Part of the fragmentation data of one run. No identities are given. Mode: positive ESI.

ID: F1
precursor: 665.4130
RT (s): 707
# ProductMz,Height
665.4120,999
633.8979,95
384.9243,81
577.2944,79
396.2315,64
384.3059,62
455.2901,62
428.2435,60
648.4111,57
451.1407,50
499.2965,50
167.0650,48
309.2762,48
342.1330,48
375.2501,48
405.3629,48
636.3229,48
648.3531,48
153.0903,45
204.0362,45
479.2923,45
118.1172,43
253.0577,43
357.2118,43
465.1850,43
493.1618,43
548.4792,43
604.2562,43

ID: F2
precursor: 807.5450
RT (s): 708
# ProductMz,Height
807.5409,999
216.1558,202
620.0097,138
369.2728,114
665.8196,104
685.0624,74
715.3666,72
463.3439,69
730.7026,69
133.0848,66
647.4116,66
706.3571,64
790.5276,61
591.3987,58
739.3970,58
471.1541,56
565.7498,56
443.3049,53
587.4890,53
463.1985,48
576.3772,48
604.8162,48
727.2731,48

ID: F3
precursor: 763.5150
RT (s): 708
# ProductMz,Height
763.5043,999
486.1073,269
502.4510,210
633.8737,180
438.2328,151
745.4897,134
199.0755,130
706.3170,130
604.2393,126
704.4507,122
616.9799,109
483.0119,105
725.3602,101
223.1450,92
446.2491,92
599.3722,92
716.4672,92
631.8040,88
646.4522,88
546.6722,84
293.8540,80
322.2878,80
659.5084,80
539.3843,76
677.0132,76

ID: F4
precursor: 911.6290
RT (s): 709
# ProductMz,Height
911.6252,999
882.5706,452
877.0350,228
736.0462,175
825.1689,170
753.4619,154
792.6837,143
870.9005,133
694.7468,122
763.4277,122
750.8620,112
765.3849,112
854.6139,112
632.3550,106
853.5273,106
875.6347,106
866.5164,101
345.1829,96
524.0330,96
867.0542,96
909.6740,96

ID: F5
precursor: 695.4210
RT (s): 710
# ProductMz,Height
228.2111,999
289.1809,813
424.2419,813
633.4302,790
140.0654,651
147.1056,627
295.0461,581
612.9722,581
634.4672,581
524.6460,558
155.1120,488
304.2224,488
578.3452,488
637.4512,488
373.1429,465
655.0281,465
251.2006,441
493.3465,441
406.1712,418
496.1653,418
654.3398,418
677.5776,418

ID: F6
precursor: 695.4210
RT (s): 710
# ProductMz,Height
695.4109,999
567.1503,283
660.9161,258
473.3772,233
481.3672,193
279.1497,164
254.0827,154
123.9427,129
180.1413,129
243.8150,124
602.4432,124
266.9851,119
609.1758,119
649.4226,114
117.0721,109
382.1790,109
390.2932,109
394.3352,104
685.9667,104
564.8828,99
629.8425,99
525.3748,94
567.3568,94
287.1921,89
362.9188,89
519.2791,89
554.3052,89
598.4761,89

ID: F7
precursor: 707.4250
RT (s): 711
# ProductMz,Height
707.4333,999
430.3787,200
627.9323,89
505.3634,74
564.4444,65
483.3481,60
507.3633,51
390.3479,50
237.9270,40
235.1696,39
344.3206,36
663.4538,36
699.4321,36
294.1992,35
533.3353,33
636.9365,32
425.3716,31
662.7753,31
685.4423,31
225.0660,29
658.3428,29
671.5287,29
247.1345,28
419.2142,28
558.4163,28
651.0922,28
695.0771,28
209.1176,26

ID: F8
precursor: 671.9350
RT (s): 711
# ProductMz,Height
671.9252,999
151.1198,360
459.2787,234
201.1224,177
481.3439,171
130.0395,160
601.4386,160
545.3619,154
587.2805,148
283.2637,143
625.4572,143
387.2846,137
451.2893,137
374.2982,131
400.7704,126
643.4240,126
359.9767,120
432.0805,120
512.2212,120
515.1209,120
646.5301,120
470.6552,114
547.9835,114
573.3854,114
655.4611,114
658.7953,114
177.1106,108
178.1004,108

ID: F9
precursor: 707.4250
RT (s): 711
# ProductMz,Height
179.1138,999
497.4248,901
511.8570,705
321.1519,588
437.9163,548
465.2313,548
626.0168,529
690.4230,509
528.4822,490
623.3495,490
689.4392,490
589.4377,470
471.0017,451
545.3468,451
505.3569,411
586.4709,411
661.8086,411
666.3745,411
226.2243,392
306.2582,392
384.3521,392
453.0175,392
514.2103,392
546.3334,392
651.2565,392
652.4161,392
679.4674,392
408.2423,372

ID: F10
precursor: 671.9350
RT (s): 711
# ProductMz,Height
307.2614,999
396.4583,892
559.2990,856
546.3559,767
157.0528,642
339.7363,535
635.4526,500
545.3867,464
415.2683,428
361.1754,392
613.4648,392
341.2377,357
456.7826,357
527.3322,357
545.3348,357
613.4276,357
635.3242,357
203.1779,339
459.2820,339
636.3858,339
225.0548,321
315.1350,321
385.2373,321
399.2080,321
429.0989,321
459.0130,321
489.0902,321
579.2723,321

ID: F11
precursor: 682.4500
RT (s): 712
# ProductMz,Height
682.4540,999
117.0935,293
627.4056,288
513.3998,231
520.3920,220
298.8362,192
555.8596,186
605.2863,175
454.3293,164
649.4335,164
212.0993,158
305.1486,152
519.3726,141
625.2125,141
565.6945,130
252.9923,124
545.3303,124
655.6912,124
116.1024,119
479.3252,119
564.3101,119
629.5604,119
586.2697,113
642.1685,113
139.9117,107
373.2751,107
508.3647,107
637.3980,107

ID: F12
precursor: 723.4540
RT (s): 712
# ProductMz,Height
690.2816,999
289.1906,978
245.2248,826
273.1335,826
431.2454,804
233.9239,717
595.0355,695
532.2677,652
693.4460,652
679.4254,587
365.2300,500
558.8760,478
700.7037,434
434.3347,413
627.9290,413
677.0255,413
227.1221,391
682.9534,391

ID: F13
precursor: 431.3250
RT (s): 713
# ProductMz,Height
326.9669,999
327.9778,274
415.0446,211
176.9959,117
329.0948,117
73.0489,109
149.0265,102
313.2846,102
177.0698,98
257.1507,98
290.2058,95
135.1214,91
221.0126,87
191.1845,84
365.2071,80
304.1964,73
385.3010,73
391.2742,73
408.2570,73
93.0704,69
206.1988,69
249.1359,69
305.0951,69
413.3430,69
118.9711,66
175.0021,66
259.1126,66
304.0285,66

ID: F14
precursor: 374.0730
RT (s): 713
# ProductMz,Height
267.9998,999
267.0047,224
270.0000,220
268.9933,194
269.0078,164
119.0877,154
357.0634,140
271.0002,120
356.0660,104
73.0453,91
269.9856,60
229.8170,52
276.2160,51
284.0553,49
291.0665,40
181.1253,38
253.1682,38
326.9838,37
356.2411,37
277.9112,35
223.9334,34
75.0483,32
213.0114,32
252.2307,32
310.6858,32
357.0892,32
219.1472,31
231.1498,31

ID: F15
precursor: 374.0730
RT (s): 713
# ProductMz,Height
268.0022,999
268.9994,635
266.9995,327
269.9967,210
268.9889,204
357.0817,177
73.0423,140
356.0686,135
73.0494,134
341.0383,86
270.0106,82
358.0666,82
270.9901,76
75.0485,75
291.2061,74
356.3410,72
319.2277,56
226.1774,48
266.9818,48
243.2070,46
153.0494,44
205.1880,44
284.0648,44
328.2333,44
357.1429,44
85.0630,42
164.1587,42
328.2645,42

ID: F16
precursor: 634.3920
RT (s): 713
# ProductMz,Height
476.3798,999
261.1585,851
504.3528,786
352.3289,723
411.3239,701
616.4165,701
491.3186,659
523.4251,638
409.2493,616
431.1873,595
597.0740,574
89.0615,553
589.3647,553
299.0535,532
406.6845,532
386.2051,510
367.1973,425
430.3435,425
163.1528,383
593.3019,383
594.2690,383

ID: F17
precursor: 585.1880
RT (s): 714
# ProductMz,Height
497.3426,999
141.1032,982
361.2638,826
523.3796,792
527.3172,534
549.4164,500
307.0653,482
445.3971,482
483.3884,482
539.3298,482
549.3804,465
556.8740,448
362.2733,430
371.1924,430
395.3049,413
503.2826,413
473.2943,396
547.3827,396
571.4041,396
369.0781,379
551.3450,379
185.0754,362
456.2398,362
489.3827,362
545.3420,362
546.3552,362
207.0664,344
215.1098,344

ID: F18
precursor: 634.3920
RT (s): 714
# ProductMz,Height
634.3911,999
117.0907,279
610.6081,275
571.2909,183
392.2886,166
108.0944,146
158.1089,141
352.1380,129
493.2592,129
594.3723,112
519.4148,104
589.1653,104
296.2173,100
553.2636,96
618.3890,91
267.0788,83
278.9272,83
361.2685,83
365.2303,83
465.3229,83
491.1745,83
555.3282,83
589.2978,83
158.9603,79
62.9802,75
302.0555,75
305.2831,75
335.2205,75

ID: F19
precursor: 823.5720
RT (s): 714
# ProductMz,Height
823.5741,999
693.9583,42
740.1871,38
767.4824,37
573.1736,34
464.6914,31
782.8156,30
576.0982,28
707.3386,24
673.3898,22
562.2482,20
609.3597,20
762.4643,20
345.2956,19
367.1889,19
439.1665,19
539.2294,19
805.5394,19
365.2090,18
718.4390,18

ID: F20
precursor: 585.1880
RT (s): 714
# ProductMz,Height
362.3018,999
523.3892,956
169.0413,820
567.3826,606
212.1114,517
523.4007,464
528.3879,464
398.1904,446
490.2750,410
383.9696,393
421.3262,375
550.5242,375
185.0827,357
201.1538,357
244.2213,357
457.2619,357
523.3300,357
531.3092,357
545.3334,357
549.3829,357
562.6772,357
259.1160,339
298.0918,339
355.3208,339
336.7632,321
390.7962,321
547.3427,321
556.3657,321

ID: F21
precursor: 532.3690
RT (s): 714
# ProductMz,Height
117.0903,999
347.2248,857
493.2632,857
280.8743,673
108.0947,632
250.1907,592
101.0993,530
333.2167,530
97.0663,489
101.0935,489
509.3457,489
403.3102,469
115.0737,428
159.0730,428
251.1271,428
300.1406,428
334.1613,428
474.2888,428
497.3706,428
59.0443,408
133.1070,408
281.0358,408
288.1794,408
405.0553,408
416.3975,408
497.3105,408
87.0444,387
236.0965,387

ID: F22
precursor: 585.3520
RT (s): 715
# ProductMz,Height
585.3439,999
265.1110,266
545.3679,233
523.3841,208
361.2867,200
307.2000,143
361.2661,134
265.1001,92
568.3984,88
356.0700,86
558.4525,86
549.3735,84
175.0982,82
544.6224,80
501.3400,67
249.0406,63
539.2882,61
562.8444,61
179.1796,57
402.2490,57
458.2293,57
289.1321,55
485.2808,52
107.9715,50
149.0275,50
327.2076,50
266.1073,48
324.2843,48

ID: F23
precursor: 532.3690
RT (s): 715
# ProductMz,Height
486.2943,999
118.1024,549
208.1745,516
211.1419,483
108.0808,433
419.3437,416
149.1304,399
282.2896,399
487.3000,399
514.3735,399
341.3029,383
492.3396,383
266.9815,366
327.3105,366
417.2296,366
474.9553,366
87.0413,349
87.0483,349
515.2772,349
175.1317,333
247.1989,333
497.3595,333
515.3641,333
314.2108,316
407.0114,316
487.3977,316
515.4149,316
59.0482,300

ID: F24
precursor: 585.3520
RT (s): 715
# ProductMz,Height
585.3535,999
265.1087,245
580.8383,193
361.2684,190
169.0515,164
527.4166,160
545.3531,156
545.3260,149
539.3326,112
246.1233,108
503.3225,100
421.3104,97
247.0580,93
257.1944,89
306.7680,89
361.2792,86
426.9441,82
186.9972,78
372.2426,78
533.3301,78
107.9651,74
207.1229,74
527.2987,74
538.3482,74
396.2362,71
523.3885,71
133.0837,67
227.0605,67

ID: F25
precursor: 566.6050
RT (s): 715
# ProductMz,Height
121.1020,999
443.8024,910
437.8349,799
527.3117,688
379.2636,599
164.0327,577
399.1476,577
439.3148,555
129.0995,533
207.0620,533
227.0876,533
227.0969,533
341.3103,511
549.4733,511
176.9935,466
512.4620,466
526.3839,466
86.0998,444
230.8141,444
401.2031,444
427.1711,444
492.3203,444
509.3134,444
525.3517,444
399.1248,422
142.1551,400
157.0863,400
161.0169,400

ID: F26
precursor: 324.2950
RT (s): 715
# ProductMz,Height
242.2486,999
235.1447,250
267.0015,204
283.2758,191
284.2999,188
240.2744,139
247.2512,96
211.1140,89
236.1391,89
221.1161,83
243.2459,74
264.1345,74
195.1085,71
235.0885,71
292.1314,68
88.0246,65
121.0658,62
122.8991,62
182.0954,62
218.0570,62
252.1727,62
265.0187,62
283.0648,62
283.2559,62
284.2833,62
267.0169,59
289.1834,59
192.1098,55

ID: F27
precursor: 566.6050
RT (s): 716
# ProductMz,Height
566.6096,999
371.2431,444
246.9935,268
503.3048,196
341.3196,170
487.3990,160
256.8158,155
295.2610,155
86.0251,150
225.0733,150
281.1721,145
387.2311,145
109.1043,139
301.0843,139
439.8304,129
548.4041,129
281.1043,124
302.1827,124
383.0325,124
488.4840,124
524.3474,124
390.1993,119
242.1250,114
342.2951,114
484.4772,114
184.9808,108
309.1287,108
404.8953,108

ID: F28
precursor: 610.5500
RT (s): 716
# ProductMz,Height
283.2649,999
283.2772,228
257.1228,125
284.2725,120
404.0006,118
574.3925,105
284.2853,103
139.0743,98
284.2625,91
231.0747,85
447.3549,74
157.0888,72
211.0908,72
548.3251,72
245.1322,56
267.0049,56
391.0825,56
483.3663,56
506.3577,56
326.0988,54
551.2739,54
125.0988,51
217.0505,51
481.2414,51
335.2240,49
573.4808,49
378.3146,47
413.3015,47

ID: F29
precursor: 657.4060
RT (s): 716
# ProductMz,Height
173.1229,999
586.1523,973
564.4567,948
510.3311,897
490.2965,871
89.0637,845
116.0821,845
341.3014,845
175.1419,820
543.1988,743
134.0832,666
215.1387,666
226.9492,640
293.7235,640
427.3309,615
574.9822,615
105.0467,538
263.2468,538
483.3710,538
573.3503,538
358.1812,512
452.8101,512
320.2855,487
369.2262,487
459.2599,487
115.0715,461
324.2658,461
552.9958,461

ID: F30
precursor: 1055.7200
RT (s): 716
# ProductMz,Height
1055.7131,999
888.6996,58
627.6347,50
1009.6401,50
936.7128,44
679.4305,40
993.1849,39
984.6285,35

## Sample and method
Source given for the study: cover crops
Preparation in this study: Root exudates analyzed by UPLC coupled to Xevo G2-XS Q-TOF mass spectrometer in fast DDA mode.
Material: root exudate
Study: CoverCrop RootExudates LCMS/MS DDA
